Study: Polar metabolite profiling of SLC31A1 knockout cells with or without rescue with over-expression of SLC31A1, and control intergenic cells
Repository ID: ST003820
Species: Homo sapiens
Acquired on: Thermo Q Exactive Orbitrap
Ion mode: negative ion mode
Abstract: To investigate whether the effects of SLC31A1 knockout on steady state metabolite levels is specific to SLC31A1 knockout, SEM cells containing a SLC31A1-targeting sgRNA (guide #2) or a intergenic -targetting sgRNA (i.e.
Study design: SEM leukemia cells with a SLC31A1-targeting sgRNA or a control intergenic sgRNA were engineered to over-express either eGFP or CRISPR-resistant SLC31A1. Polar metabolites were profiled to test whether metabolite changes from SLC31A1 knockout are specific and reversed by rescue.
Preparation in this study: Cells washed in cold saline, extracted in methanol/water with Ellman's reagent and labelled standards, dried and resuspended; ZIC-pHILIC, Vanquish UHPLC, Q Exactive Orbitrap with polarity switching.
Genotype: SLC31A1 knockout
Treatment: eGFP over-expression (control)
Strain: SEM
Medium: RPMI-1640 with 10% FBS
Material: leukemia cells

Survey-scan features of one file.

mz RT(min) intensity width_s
280.952 1.82 1.2e6 6
293.122 1.82 1.0e6 8
526.259 1.82 7.1e5 13
289.024 1.82 6.6e5 10
212.002 1.83 3.4e6 13
180.012 1.83 3.3e6 14
94.114 1.83 2.7e6 13
239.060 1.83 2.3e6 11
327.164 1.83 1.8e6 14
314.951 1.83 1.8e6 15
94.753 1.83 1.6e6 13
410.979 1.83 1.5e6 14
105.751 1.83 1.4e6 13
764.565 1.83 1.4e6 33
409.985 1.83 1.3e6 12
382.998 1.83 1.2e6 11
673.158 1.83 1.1e6 11
290.991 1.83 8.8e5 13
337.013 1.83 8.3e5 10
341.143 1.83 7.7e5 8
379.207 1.83 7.5e5 8
239.067 1.83 7.3e5 10
373.033 1.83 6.1e5 6
506.979 1.85 1.7e6 12
422.766 1.85 8.1e5 12
199.170 1.86 3.4e6 9
851.000 1.86 3.0e6 13
352.982 1.86 2.0e6 11
832.986 1.86 1.9e6 13
305.019 1.86 1.8e6 13
94.113 1.86 1.6e6 13
878.972 1.86 1.6e6 11
336.012 1.86 1.6e6 9
822.580 1.86 1.4e6 19
257.990 1.86 1.2e6 13
223.028 1.86 1.1e6 12
339.164 1.86 1.1e6 14
122.991 1.86 1.0e6 14
267.106 1.86 9.6e5 7
94.226 1.86 9.2e5 8
318.998 1.86 8.4e5 10
423.044 1.86 8.2e5 6
239.129 1.86 8.1e5 9
235.170 1.86 7.8e5 8
267.025 1.86 7.4e5 5
243.011 1.86 6.9e5 8
478.295 1.86 6.9e5 9
277.181 1.86 6.8e5 8
236.105 1.86 5.9e5 13
235.031 1.86 5.9e5 3
349.030 1.86 5.5e5 8
309.171 1.88 2.6e6 8
257.982 1.88 2.5e6 25
391.025 1.88 2.3e6 13
388.061 1.88 1.4e6 12
416.948 1.88 1.1e6 13
299.202 1.88 8.2e5 9
216.124 1.88 2.7e6 13
742.541 1.88 2.7e6 36
366.981 1.88 1.9e6 12
815.029 1.88 1.5e6 14
849.606 1.88 1.5e6 65
338.107 1.88 1.4e6 13
482.254 1.88 1.2e6 14
863.564 1.88 1.0e6 8
768.554 1.88 8.6e5 17
699.497 1.88 8.2e5 5
195.139 1.88 8.1e5 9
233.155 1.88 7.8e5 9
356.118 1.88 6.9e5 9
251.483 1.88 6.8e5 9
227.997 1.88 6.2e5 11
504.977 1.88 6.1e5 9
305.975 1.88 5.3e5 5
280.101 1.88 5.1e5 5
306.027 1.88 5.1e5 5
617.475 1.88 5.0e5 6
267.160 1.88 4.4e5 3
522.922 1.88 4.3e5 19
230.994 1.88 3.8e5 4
299.027 1.88 3.5e5 12
551.957 1.91 2.4e6 9
350.985 1.91 2.3e6 11
205.160 1.91 1.5e6 19
480.310 1.91 1.0e6 16
505.971 1.91 1.0e6 8
582.342 1.91 9.7e5 10
500.279 1.91 9.5e5 12
269.140 1.91 9.4e5 6
485.992 1.91 9.3e5 17
236.484 1.91 8.7e5 8
226.002 1.91 8.1e5 5
336.091 1.91 7.7e5 16
193.123 1.91 6.6e5 8
324.091 1.91 6.6e5 9
577.992 1.91 6.1e5 9
138.986 1.91 5.6e5 6
583.931 1.91 5.6e5 10
229.986 1.91 5.6e5 6
351.019 1.91 5.5e5 9
227.165 1.91 5.3e5 5
271.228 1.91 4.9e5 9
279.106 1.91 4.9e5 7
252.481 1.91 4.4e5 6
251.165 1.91 4.2e5 6
557.330 1.91 3.7e5 11
241.054 1.91 3.3e5 7
514.965 1.91 3.1e5 9
456.975 1.93 3.2e6 10
354.102 1.93 1.5e6 9
584.358 1.93 1.2e6 16
338.071 1.93 3.7e5 7
536.505 1.93 3.6e5 6
581.933 1.93 3.0e5 8
185.155 1.94 2.4e6 11
503.974 1.94 2.3e6 10
349.978 1.94 2.3e6 11
240.034 1.94 1.7e6 8
835.534 1.94 6.2e5 9
130.931 1.94 6.1e5 14
698.559 1.94 4.2e5 5
286.177 1.94 4.2e5 5
292.102 1.94 3.5e5 10
334.972 1.94 3.5e5 5
237.080 1.94 3.4e5 3
261.059 1.94 3.2e5 6
317.183 1.95 6.4e5 8
226.181 1.95 4.6e5 14
376.974 1.96 9.9e5 11
332.975 1.96 8.9e5 12
579.936 1.96 6.2e5 11
842.556 1.96 5.7e5 16
282.208 1.96 5.4e5 7
723.518 1.96 5.1e5 13
213.150 1.96 5.1e5 6
888.568 1.96 4.8e5 6
273.098 1.96 4.1e5 5
258.985 1.96 3.9e5 11
376.252 1.96 3.9e5 5
270.208 1.96 3.4e5 8
519.254 1.96 3.3e5 6
226.033 1.96 3.0e5 5
556.326 1.98 9.4e5 17
498.290 1.99 3.1e6 11
639.900 1.99 3.0e6 11
575.995 1.99 1.4e6 13
757.097 1.99 1.3e6 6
166.040 1.99 1.2e6 8
149.010 1.99 1.2e6 8
262.064 1.99 1.0e6 7
515.992 1.99 9.3e5 11
417.075 1.99 7.5e5 8
475.228 1.99 6.5e5 11
153.092 1.99 5.6e5 11
872.600 1.99 5.6e5 11
485.086 1.99 5.3e5 8
819.560 1.99 5.1e5 16
760.515 1.99 4.9e5 10
135.945 1.99 4.7e5 19
264.061 1.99 3.9e5 6
481.750 1.99 3.1e5 6
335.088 2.01 2.0e6 8
274.030 2.01 3.4e5 10
635.212 2.01 3.4e5 8
149.097 2.01 1.1e6 13
332.984 2.01 1.1e6 10
201.113 2.01 1.1e6 8
194.082 2.01 9.4e5 13
391.196 2.01 9.3e5 10
114.936 2.01 6.0e5 19
74.007 2.01 5.6e5 6
409.237 2.01 5.5e5 11
316.040 2.01 5.1e5 7
171.060 2.01 4.8e5 8
307.163 2.01 4.8e5 5
749.533 2.01 4.0e5 11
250.055 2.01 3.3e5 10
273.019 2.01 3.2e5 5
591.944 2.03 2.1e6 10
305.147 2.03 5.4e5 10
667.192 2.03 5.4e5 6
507.254 2.03 4.4e5 13
301.011 2.03 3.8e5 10
359.169 2.04 2.4e6 9
354.962 2.04 1.8e6 10
747.040 2.04 1.5e6 6
229.959 2.04 1.2e6 12
202.145 2.04 9.8e5 11
657.135 2.04 9.6e5 5
232.044 2.04 9.4e5 7
355.074 2.04 9.1e5 6
389.180 2.04 9.0e5 8
117.035 2.04 8.7e5 8
177.092 2.04 8.7e5 10
242.052 2.04 7.4e5 8
255.114 2.04 7.2e5 10
421.943 2.04 6.9e5 8
240.161 2.04 6.5e5 9
155.108 2.04 6.4e5 13
297.055 2.04 6.3e5 7
